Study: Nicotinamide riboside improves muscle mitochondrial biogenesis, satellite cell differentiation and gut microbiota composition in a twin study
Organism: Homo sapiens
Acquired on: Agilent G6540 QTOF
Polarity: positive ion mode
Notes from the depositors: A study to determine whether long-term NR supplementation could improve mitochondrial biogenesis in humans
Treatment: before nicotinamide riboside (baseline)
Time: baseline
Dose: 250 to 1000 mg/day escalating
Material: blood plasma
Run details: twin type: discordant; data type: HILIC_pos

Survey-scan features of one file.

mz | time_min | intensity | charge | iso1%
80.948 | 5.49 | 1.3e3 | - | -
367.141 | 5.49 | 7.3e2 | - | -
152.070 | 5.49 | 7.2e2 | - | -
225.133 | 5.49 | 6.8e2 | - | -
334.137 | 5.49 | 6.3e2 | - | -
211.047 | 5.49 | 5.1e2 | - | -
212.175 | 5.50 | 6.5e2 | - | -
362.329 | 5.50 | 5.1e2 | - | -
309.225 | 5.50 | 4.5e2 | - | -
161.128 | 5.50 | 4.3e2 | - | -
209.137 | 5.50 | 4.1e2 | - | -
199.101 | 5.51 | 6.4e2 | - | -
155.085 | 5.51 | 5.2e2 | - | -
85.029 | 5.51 | 4.0e2 | - | -
413.084 | 5.52 | 1.4e3 | - | -
685.438 | 5.52 | 9.4e2 | - | -
114.055 | 5.52 | 6.1e2 | - | -
195.185 | 5.52 | 6.0e2 | - | -
390.108 | 5.52 | 5.9e2 | - | -
276.146 | 5.52 | 5.5e2 | - | -
263.074 | 5.52 | 4.9e2 | - | -
210.165 | 5.52 | 4.5e2 | - | -
114.064 | 5.52 | 4.3e2 | - | -
391.102 | 5.53 | 1.7e3 | - | -
180.087 | 5.53 | 1.7e3 | - | -
161.091 | 5.53 | 9.3e2 | - | -
90.936 | 5.53 | 5.4e2 | - | -
600.472 | 5.53 | 5.1e2 | - | -
336.309 | 5.53 | 4.7e2 | - | -
231.084 | 5.53 | 4.7e2 | - | -
185.092 | 5.53 | 4.4e2 | - | -
256.173 | 5.53 | 4.2e2 | - | -
333.298 | 5.53 | 4.1e2 | - | -
196.125 | 5.54 | 4.1e2 | - | -
456.224 | 5.55 | 2.1e3 | 1 | 24
658.509 | 5.55 | 6.7e2 | - | -
425.366 | 5.55 | 4.7e2 | - | -
135.043 | 5.55 | 4.0e2 | - | -
143.082 | 5.58 | 9.9e2 | - | -
295.211 | 5.58 | 5.1e2 | - | -
378.325 | 5.58 | 4.1e2 | - | -
148.003 | 5.59 | 2.2e3 | - | -
626.079 | 5.59 | 1.8e3 | - | -
143.048 | 5.59 | 1.4e3 | - | -
128.018 | 5.59 | 1.1e3 | - | -
692.026 | 5.59 | 7.5e2 | - | -
160.096 | 5.59 | 5.3e2 | - | -
817.038 | 5.60 | 2.0e3 | - | -
545.028 | 5.60 | 1.9e3 | - | -
670.042 | 5.60 | 1.5e3 | - | -
839.020 | 5.60 | 1.1e3 | - | -
56.049 | 5.60 | 1.0e3 | - | -
208.133 | 5.60 | 6.0e2 | - | -
223.155 | 5.60 | 5.6e2 | - | -
383.394 | 5.60 | 5.3e2 | - | -
670.271 | 5.60 | 5.0e2 | - | -
212.143 | 5.60 | 4.4e2 | - | -
441.996 | 5.61 | 1.6e3 | - | -
295.000 | 5.61 | 1.3e3 | - | -
382.379 | 5.61 | 1.0e3 | - | -
567.010 | 5.61 | 9.7e2 | - | -
588.990 | 5.61 | 8.2e2 | - | -
483.408 | 5.61 | 7.5e2 | - | -
861.001 | 5.61 | 6.5e2 | - | -
155.081 | 5.61 | 5.0e2 | - | -
422.009 | 5.61 | 4.5e2 | - | -
316.982 | 5.62 | 1.5e3 | - | -
435.319 | 5.62 | 7.3e2 | - | -
187.057 | 5.62 | 4.8e2 | - | -
614.482 | 5.63 | 9.7e2 | - | -
150.112 | 5.63 | 7.5e2 | - | -
131.164 | 5.63 | 4.3e2 | - | -
230.096 | 5.64 | 8.4e2 | - | -
65.018 | 5.64 | 4.3e2 | - | -
361.020 | 5.65 | 6.3e2 | - | -
90.977 | 5.66 | 1.7e3 | - | -
158.964 | 5.66 | 1.3e3 | - | -
105.043 | 5.66 | 1.2e3 | - | -
450.319 | 5.66 | 4.7e2 | - | -
157.133 | 5.66 | 4.3e2 | - | -
336.314 | 5.66 | 4.1e2 | - | -
497.423 | 5.66 | 4.0e2 | - | -
199.129 | 5.67 | 2.1e3 | 2 | 29
413.265 | 5.67 | 1.7e3 | - | -
144.063 | 5.67 | 1.7e3 | - | -
163.117 | 5.67 | 1.3e3 | - | -
140.069 | 5.67 | 1.2e3 | - | -
203.056 | 5.67 | 1.1e3 | - | -
250.179 | 5.67 | 1.1e3 | - | -
362.928 | 5.67 | 8.3e2 | - | -
173.079 | 5.67 | 7.7e2 | - | -
360.322 | 5.67 | 7.3e2 | - | -
216.923 | 5.67 | 5.9e2 | - | -
317.054 | 5.68 | 8.3e2 | - | -
80.948 | 5.68 | 5.7e2 | - | -
237.233 | 5.68 | 4.9e2 | - | -
142.097 | 5.68 | 4.4e2 | - | -
277.090 | 5.69 | 1.8e3 | - | -
203.103 | 5.69 | 8.2e2 | - | -
309.228 | 5.69 | 6.8e2 | - | -
308.297 | 5.69 | 6.0e2 | - | -
127.050 | 5.69 | 5.9e2 | - | -
251.186 | 5.70 | 5.6e2 | - | -
156.113 | 5.70 | 5.5e2 | - | -
409.371 | 5.70 | 5.3e2 | - | -
129.066 | 5.71 | 1.6e3 | - | -
412.197 | 5.71 | 1.6e3 | - | -
784.530 | 5.71 | 9.1e2 | 1 | 74
237.170 | 5.71 | 6.0e2 | - | -
256.175 | 5.71 | 4.2e2 | - | -
322.285 | 5.72 | 4.2e2 | - | -
115.086 | 5.72 | 4.2e2 | - | -
124.086 | 5.73 | 2.2e3 | - | -
469.392 | 5.73 | 4.2e2 | - | -
56.049 | 5.74 | 1.5e3 | - | -
227.175 | 5.74 | 8.5e2 | - | -
243.288 | 5.74 | 6.5e2 | - | -
600.467 | 5.74 | 5.9e2 | - | -
203.139 | 5.76 | 2.2e3 | - | -
325.177 | 5.76 | 1.5e3 | - | -
148.097 | 5.76 | 1.1e3 | - | -
249.156 | 5.77 | 1.9e3 | - | -
452.394 | 5.77 | 1.8e3 | - | -
208.132 | 5.77 | 5.9e2 | - | -
157.133 | 5.77 | 5.8e2 | - | -
114.066 | 5.78 | 1.6e3 | - | -
170.033 | 5.78 | 1.1e3 | - | -
794.522 | 5.78 | 7.6e2 | 1 | 46
237.233 | 5.78 | 6.2e2 | - | -
176.040 | 5.79 | 8.6e2 | - | -
158.153 | 5.79 | 6.5e2 | - | -
159.112 | 5.79 | 5.7e2 | - | -
679.508 | 5.79 | 4.8e2 | - | -
483.407 | 5.80 | 8.7e2 | - | -
644.493 | 5.80 | 5.1e2 | - | -
262.037 | 5.80 | 4.8e2 | - | -
425.366 | 5.80 | 4.3e2 | - | -
316.321 | 5.81 | 5.7e2 | - | -
336.313 | 5.81 | 5.6e2 | - | -
195.185 | 5.81 | 4.5e2 | - | -
242.221 | 5.81 | 4.1e2 | - | -
312.325 | 5.82 | 5.4e2 | - | -
428.192 | 5.83 | 9.5e2 | - | -
212.145 | 5.83 | 8.8e2 | - | -
227.176 | 5.83 | 6.3e2 | - | -
272.230 | 5.83 | 5.8e2 | - | -
557.444 | 5.83 | 4.8e2 | - | -
86.060 | 5.84 | 1.1e3 | - | -
180.088 | 5.84 | 1.1e3 | - | -
427.390 | 5.84 | 1.0e3 | - | -
138.058 | 5.84 | 8.4e2 | - | -
384.350 | 5.84 | 8.4e2 | - | -
114.056 | 5.84 | 8.3e2 | - | -
311.312 | 5.84 | 7.3e2 | - | -
752.499 | 5.84 | 6.9e2 | - | -
321.062 | 5.84 | 6.6e2 | - | -
428.384 | 5.84 | 6.4e2 | - | -
134.966 | 5.84 | 4.3e2 | - | -
198.160 | 5.85 | 1.2e3 | - | -
189.087 | 5.85 | 7.0e2 | - | -
176.102 | 5.85 | 4.7e2 | - | -
162.075 | 5.85 | 4.5e2 | - | -
171.080 | 5.85 | 4.4e2 | - | -
282.280 | 5.85 | 4.2e2 | - | -
295.211 | 5.85 | 4.1e2 | - | -
130.159 | 5.86 | 2.2e3 | - | -
244.191 | 5.86 | 6.5e2 | - | -
351.327 | 5.86 | 5.8e2 | - | -
336.307 | 5.86 | 4.8e2 | - | -
256.177 | 5.86 | 4.0e2 | - | -
469.393 | 5.88 | 4.3e2 | - | -
80.948 | 5.88 | 4.1e2 | - | -
309.228 | 5.88 | 4.0e2 | - | -
141.066 | 5.88 | 4.0e2 | - | -
310.311 | 5.89 | 1.7e3 | 1 | 30
89.060 | 5.89 | 4.8e2 | - | -
198.088 | 5.90 | 2.3e3 | - | -
308.294 | 5.90 | 9.1e2 | - | -
428.338 | 5.90 | 5.4e2 | - | -
173.030 | 5.91 | 8.3e2 | - | -
312.327 | 5.91 | 5.2e2 | - | -
125.986 | 5.91 | 4.1e2 | - | -
672.529 | 5.91 | 4.1e2 | - | -
247.093 | 5.92 | 1.3e3 | - | -
195.185 | 5.92 | 4.0e2 | - | -
125.107 | 5.93 | 2.0e3 | - | -
512.416 | 5.93 | 1.1e3 | - | -
391.341 | 5.93 | 4.1e2 | - | -
105.954 | 5.94 | 1.2e3 | - | -
227.172 | 5.94 | 9.2e2 | - | -
336.320 | 5.94 | 6.5e2 | - | -
148.099 | 5.95 | 1.1e3 | - | -
384.346 | 5.95 | 1.0e3 | - | -
276.195 | 5.95 | 6.6e2 | - | -
171.076 | 5.95 | 6.2e2 | - | -
395.167 | 5.95 | 4.3e2 | - | -
209.137 | 5.95 | 3.9e2 | - | -
147.112 | 5.96 | 1.7e3 | - | -
322.285 | 5.96 | 4.9e2 | - | -
385.346 | 5.96 | 4.4e2 | - | -
571.458 | 5.97 | 6.6e2 | - | -
453.398 | 5.97 | 5.8e2 | - | -
237.168 | 5.97 | 5.1e2 | - | -
164.030 | 5.98 | 1.7e3 | - | -
189.086 | 5.98 | 7.6e2 | - | -
416.147 | 5.98 | 6.4e2 | - | -
90.935 | 5.98 | 4.2e2 | - | -
615.487 | 5.98 | 3.9e2 | - | -
176.103 | 5.99 | 9.1e2 | - | -
197.090 | 5.99 | 9.0e2 | - | -
394.163 | 5.99 | 8.2e2 | - | -
212.142 | 5.99 | 5.6e2 | - | -
203.113 | 5.99 | 4.3e2 | - | -
141.958 | 5.99 | 3.9e2 | - | -
173.092 | 6.00 | 7.7e2 | - | -
210.160 | 6.00 | 5.1e2 | - | -
288.289 | 6.01 | 1.3e3 | - | -
129.102 | 6.01 | 6.3e2 | - | -
377.325 | 6.01 | 6.2e2 | - | -
335.094 | 6.01 | 4.7e2 | - | -
234.221 | 6.01 | 4.7e2 | - | -
351.328 | 6.01 | 4.1e2 | - | -
780.634 | 6.01 | 3.9e2 | - | -
157.170 | 6.02 | 1.4e3 | - | -
468.389 | 6.02 | 1.3e3 | - | -
193.143 | 6.02 | 9.9e2 | - | -
435.321 | 6.02 | 7.0e2 | - | -
628.496 | 6.03 | 4.9e2 | - | -
708.510 | 6.04 | 5.6e2 | - | -
237.231 | 6.04 | 4.6e2 | - | -
251.188 | 6.04 | 4.2e2 | - | -
168.123 | 6.05 | 8.5e2 | - | -
308.296 | 6.05 | 6.9e2 | - | -
203.109 | 6.05 | 6.0e2 | - | -
195.148 | 6.05 | 5.0e2 | - | -
199.132 | 6.06 | 8.3e2 | - | -
184.072 | 6.06 | 8.2e2 | - | -
262.130 | 6.06 | 6.1e2 | - | -
223.987 | 6.06 | 6.0e2 | - | -
165.113 | 6.06 | 4.2e2 | - | -
336.317 | 6.07 | 7.6e2 | - | -
111.055 | 6.07 | 5.6e2 | - | -
243.206 | 6.07 | 4.0e2 | - | -
333.298 | 6.07 | 4.0e2 | - | -
226.159 | 6.08 | 9.1e2 | - | -
227.172 | 6.08 | 8.6e2 | - | -
317.057 | 6.08 | 6.1e2 | - | -
214.180 | 6.08 | 4.9e2 | - | -
325.202 | 6.08 | 4.7e2 | - | -
210.159 | 6.08 | 4.6e2 | - | -
442.208 | 6.09 | 1.8e3 | 1 | 16
116.071 | 6.09 | 6.5e2 | - | -
88.075 | 6.09 | 4.7e2 | - | -
382.379 | 6.10 | 1.4e3 | - | -
413.264 | 6.10 | 6.9e2 | - | -
216.968 | 6.10 | 6.6e2 | - | -
125.986 | 6.10 | 5.7e2 | - | -
279.685 | 6.10 | 4.5e2 | - | -
422.344 | 6.10 | 4.4e2 | - | -
176.102 | 6.10 | 4.3e2 | - | -
391.338 | 6.10 | 3.9e2 | - | -
184.145 | 6.11 | 1.7e3 | - | -
64.016 | 6.11 | 1.6e3 | - | -
203.112 | 6.11 | 7.4e2 | - | -
707.492 | 6.11 | 5.3e2 | - | -
139.051 | 6.11 | 4.4e2 | - | -
702.535 | 6.11 | 4.2e2 | - | -
212.145 | 6.12 | 8.8e2 | - | -
208.133 | 6.12 | 6.0e2 | - | -
164.091 | 6.12 | 5.8e2 | - | -
114.055 | 6.12 | 5.1e2 | - | -
146.082 | 6.12 | 4.5e2 | - | -
198.160 | 6.13 | 1.1e3 | - | -
167.013 | 6.13 | 5.6e2 | - | -
237.172 | 6.13 | 5.1e2 | - | -
384.400 | 6.13 | 4.7e2 | - | -
141.102 | 6.13 | 4.4e2 | - | -
137.069 | 6.13 | 4.3e2 | - | -
145.985 | 6.14 | 6.3e2 | - | -
364.338 | 6.14 | 5.8e2 | - | -
658.510 | 6.14 | 5.1e2 | - | -
141.066 | 6.14 | 4.7e2 | - | -
147.981 | 6.14 | 4.4e2 | - | -
199.128 | 6.15 | 6.4e2 | - | -
300.203 | 6.15 | 4.3e2 | - | -
333.302 | 6.15 | 3.9e2 | - | -
392.288 | 6.16 | 8.8e2 | - | -
123.055 | 6.16 | 6.5e2 | - | -
156.112 | 6.16 | 4.3e2 | - | -
541.448 | 6.16 | 4.1e2 | - | -
171.149 | 6.17 | 5.3e2 | - | -
145.076 | 6.17 | 4.4e2 | - | -
663.454 | 6.18 | 1.3e3 | 1 | 66
284.295 | 6.18 | 1.3e3 | - | -
122.054 | 6.19 | 8.0e2 | - | -
272.233 | 6.19 | 5.3e2 | - | -
223.989 | 6.20 | 8.8e2 | - | -
439.382 | 6.21 | 8.1e2 | - | -
571.462 | 6.21 | 7.1e2 | - | -
237.233 | 6.21 | 5.8e2 | - | -
125.071 | 6.21 | 4.1e2 | - | -
226.180 | 6.23 | 6.1e2 | - | -
565.565 | 6.23 | 5.1e2 | - | -
312.920 | 6.23 | 4.0e2 | - | -
395.357 | 6.24 | 7.4e2 | - | -
158.964 | 6.24 | 6.0e2 | - | -
149.024 | 6.24 | 5.4e2 | - | -
312.325 | 6.24 | 4.6e2 | - | -
237.169 | 6.24 | 3.9e2 | - | -
436.341 | 6.25 | 8.0e2 | - | -
162.077 | 6.26 | 1.0e3 | - | -
141.066 | 6.26 | 4.3e2 | - | -
312.366 | 6.27 | 4.7e2 | - | -
139.123 | 6.28 | 1.0e3 | - | -
359.092 | 6.29 | 1.0e3 | - | -
314.085 | 6.29 | 7.4e2 | - | -
225.130 | 6.29 | 6.5e2 | - | -
203.063 | 6.29 | 5.2e2 | - | -
224.175 | 6.29 | 4.3e2 | - | -
151.048 | 6.30 | 1.5e3 | - | -
129.066 | 6.30 | 8.2e2 | - | -
495.135 | 6.30 | 4.6e2 | - | -
416.149 | 6.30 | 4.3e2 | - | -
315.128 | 6.31 | 2.2e3 | - | -
478.037 | 6.31 | 2.1e3 | 1 | 35
477.162 | 6.31 | 2.1e3 | 1 | 26
492.127 | 6.31 | 1.9e3 | - | -
152.032 | 6.31 | 1.7e3 | - | -
514.109 | 6.31 | 1.6e3 | 1 | 28
369.047 | 6.31 | 1.5e3 | - | -
510.114 | 6.31 | 1.1e3 | - | -
499.144 | 6.31 | 1.0e3 | - | -
337.108 | 6.31 | 9.2e2 | - | -
540.235 | 6.31 | 8.6e2 | - | -
809.524 | 6.31 | 8.4e2 | 1 | 60
682.160 | 6.31 | 5.0e2 | - | -
331.093 | 6.32 | 1.2e3 | - | -
380.337 | 6.32 | 9.2e2 | - | -
353.075 | 6.32 | 8.1e2 | - | -
175.084 | 6.32 | 5.6e2 | - | -
628.500 | 6.32 | 5.2e2 | - | -
527.140 | 6.32 | 4.3e2 | - | -
196.145 | 6.33 | 5.8e2 | - | -
494.010 | 6.33 | 4.9e2 | - | -
322.283 | 6.33 | 4.7e2 | - | -
309.986 | 6.34 | 7.2e2 | - | -
266.223 | 6.34 | 5.4e2 | - | -
170.129 | 6.34 | 4.9e2 | - | -
195.186 | 6.35 | 5.4e2 | - | -
112.039 | 6.35 | 5.2e2 | - | -
336.313 | 6.35 | 5.0e2 | - | -
190.119 | 6.36 | 2.2e3 | - | -
451.052 | 6.36 | 5.9e2 | - | -
383.397 | 6.37 | 1.1e3 | 1 | 26
227.175 | 6.37 | 7.7e2 | - | -
162.114 | 6.37 | 5.5e2 | - | -
425.365 | 6.37 | 4.6e2 | - | -
223.988 | 6.38 | 5.4e2 | - | -
243.288 | 6.38 | 5.3e2 | - | -
158.964 | 6.38 | 4.8e2 | - | -
104.071 | 6.39 | 1.6e3 | - | -
493.085 | 6.39 | 6.0e2 | - | -
372.347 | 6.39 | 4.3e2 | - | -
604.119 | 6.40 | 4.7e2 | - | -
162.076 | 6.40 | 4.7e2 | - | -
243.206 | 6.40 | 4.6e2 | - | -
809.928 | 6.40 | 4.2e2 | - | -
478.063 | 6.41 | 2.2e3 | - | -
709.510 | 6.41 | 4.0e2 | - | -
87.055 | 6.43 | 2.1e3 | - | -
1406.018 | 6.43 | 1.2e3 | 1 | 86
825.075 | 6.43 | 6.9e2 | - | -
90.935 | 6.43 | 5.5e2 | - | -
1080.993 | 6.43 | 4.9e2 | - | -
488.947 | 6.43 | 4.5e2 | - | -
707.486 | 6.43 | 4.2e2 | - | -
208.132 | 6.43 | 4.1e2 | - | -
165.112 | 6.43 | 4.0e2 | - | -
1060.010 | 6.44 | 2.2e3 | 1 | 94
132.067 | 6.44 | 1.1e3 | - | -
1058.007 | 6.44 | 6.0e2 | - | -
1064.985 | 6.44 | 5.0e2 | - | -
1394.527 | 6.44 | 4.3e2 | - | -
1234.015 | 6.44 | 4.2e2 | - | -
180.088 | 6.44 | 4.2e2 | - | -
1036.029 | 6.45 | 1.8e3 | - | -
690.023 | 6.45 | 1.5e3 | - | -
1382.034 | 6.45 | 9.4e2 | - | -
1035.027 | 6.45 | 9.1e2 | - | -
114.056 | 6.45 | 8.2e2 | - | -
150.076 | 6.45 | 8.2e2 | - | -
1434.957 | 6.45 | 5.5e2 | - | -
1074.982 | 6.45 | 4.9e2 | - | -
1060.512 | 6.45 | 4.8e2 | - | -
1113.935 | 6.45 | 4.5e2 | - | -
146.078 | 6.45 | 3.9e2 | - | -
1383.035 | 6.46 | 2.0e3 | 1 | 121
1436.954 | 6.46 | 1.8e3 | 1 | 129
1059.008 | 6.46 | 1.4e3 | - | -
496.420 | 6.46 | 1.3e3 | - | -
